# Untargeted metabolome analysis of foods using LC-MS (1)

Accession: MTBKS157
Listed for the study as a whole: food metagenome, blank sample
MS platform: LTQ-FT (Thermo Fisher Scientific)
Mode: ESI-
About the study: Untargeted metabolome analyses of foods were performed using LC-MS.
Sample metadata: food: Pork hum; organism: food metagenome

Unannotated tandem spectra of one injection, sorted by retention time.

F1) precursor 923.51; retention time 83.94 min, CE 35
strong (>30%): 465.28 627.40 329.26
medium (5-30%): 645.41 294.95 593.39 761.65 865.43 431.29 295.58

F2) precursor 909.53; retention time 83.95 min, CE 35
strong (>30%): 329.24 850.49 465.14 627.53
medium (5-30%): 849.36 597.43 281.35 579.29 417.57 729.51

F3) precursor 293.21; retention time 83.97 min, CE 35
strong (>30%): 275.23
medium (5-30%): 195.10 171.08 205.18
weak (<5%): 224.20 223.22 231.33 249.37 265.21 179.16

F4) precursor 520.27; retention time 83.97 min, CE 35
strong (>30%): 433.28
medium (5-30%): 484.21 152.89 482.17
weak (<5%): 501.43 452.39 448.27 446.26 460.38 485.16

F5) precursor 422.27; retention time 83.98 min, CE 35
strong (>30%): 196.05 361.28
medium (5-30%): 225.26 139.99 404.32 379.41
weak (<5%): 386.18 387.19 378.44 358.41

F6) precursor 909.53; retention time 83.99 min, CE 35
strong (>30%): 329.31 465.35 850.64 627.38
medium (5-30%): 747.65 849.58 597.51 579.40 327.47 463.36

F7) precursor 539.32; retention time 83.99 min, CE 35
strong (>30%): 479.31 478.37
medium (5-30%): 503.00
weak (<5%): 443.31 449.17 521.94

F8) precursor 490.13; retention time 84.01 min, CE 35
strong (>30%): 454.22
weak (<5%): 279.36 455.20 452.42 293.42 451.78

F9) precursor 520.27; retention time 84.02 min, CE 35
strong (>30%): 433.34
medium (5-30%): 484.15 482.21 153.01
weak (<5%): 501.47 502.57 452.33 448.28 475.28 473.85

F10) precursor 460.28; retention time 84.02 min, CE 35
strong (>30%): 196.11 399.33
medium (5-30%): 442.02 263.29 417.36
weak (<5%): 139.97 415.53 440.97 155.16 409.27

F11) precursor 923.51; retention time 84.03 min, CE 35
strong (>30%): 465.27 329.24 627.42
medium (5-30%): 761.55 593.10 431.35 397.17 295.35 877.96 645.49

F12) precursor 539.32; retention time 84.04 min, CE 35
strong (>30%): 478.42 479.33
weak (<5%): 503.16 501.10 480.12 493.65
